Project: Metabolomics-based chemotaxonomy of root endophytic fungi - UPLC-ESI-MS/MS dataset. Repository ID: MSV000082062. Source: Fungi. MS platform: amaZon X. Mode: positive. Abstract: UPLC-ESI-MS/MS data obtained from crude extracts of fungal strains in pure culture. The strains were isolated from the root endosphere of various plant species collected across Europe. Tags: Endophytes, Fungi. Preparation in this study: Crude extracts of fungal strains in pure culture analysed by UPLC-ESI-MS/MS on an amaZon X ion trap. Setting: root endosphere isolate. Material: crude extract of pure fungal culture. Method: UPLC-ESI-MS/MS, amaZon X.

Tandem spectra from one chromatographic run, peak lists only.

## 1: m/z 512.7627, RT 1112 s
Strong [>30%]: [505.724 505.398 495.586 494.732 494.377 493.698 492.418 492.053 490.738 490.054 488.045 486.531 484.683 455.190]

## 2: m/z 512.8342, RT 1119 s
Strong [>30%]: [508.890 506.500 504.041 502.611 500.921 495.888 495.096 494.444 492.499 491.234 490.129 486.975 485.939 455.286]

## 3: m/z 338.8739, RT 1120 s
Medium [5-30%]: [318.071 316.881 315.901 303.186 296.070 294.827 292.943 278.899 275.823 267.117 252.782 205.040 189.125]
Strong [>30%]: [293.838]

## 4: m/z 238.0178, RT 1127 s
Weak [<5%]: [221.178 220.028 207.056 193.967 192.995 191.928 190.993]
Medium [5-30%]: [235.920 218.951 217.945 213.853 196.101 118.009]
Strong [>30%]: [206.043]

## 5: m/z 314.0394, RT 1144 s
Strong [>30%]: [311.849 303.272 302.804 296.320 295.118 283.053 258.240 256.974 239.960 239.165 227.928 205.178 192.116 111.144]

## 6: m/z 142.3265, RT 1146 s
Strong [>30%]: [113.910]

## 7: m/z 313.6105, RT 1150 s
Medium [5-30%]: [300.865 295.897 280.115 245.866 239.107 196.928 173.959 150.115 123.022 117.141 111.052]
Strong [>30%]: [257.272 172.147 151.084]

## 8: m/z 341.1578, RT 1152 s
Strong [>30%]: [339.148 331.803 329.178 319.786 296.776 293.841 285.229 275.778 265.147 173.022 149.178 137.154 123.079 108.987]

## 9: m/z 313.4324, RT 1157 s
Medium [5-30%]: [296.211 291.930 282.056 277.089 252.834 221.209 159.159 151.125 137.150 103.055]
Strong [>30%]: [257.226 239.174 163.115 123.124]

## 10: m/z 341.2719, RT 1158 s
Medium [5-30%]: [318.708 295.834 266.866 151.143]
Strong [>30%]: [338.749 322.097 319.120 298.022 285.215 284.713 266.241 192.178 145.108 109.142]

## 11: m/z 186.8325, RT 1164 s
Medium [5-30%]: [179.891 158.897 155.046 154.864 143.958 143.009 140.991 128.992 112.991 104.085]
Strong [>30%]: [163.905 161.891 135.926 115.002]

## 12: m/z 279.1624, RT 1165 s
Medium [5-30%]: [276.804 255.898 235.990 233.802 178.990]
Strong [>30%]: [259.794 258.248 236.805 235.205 219.040 215.022 203.084 180.052 157.960]
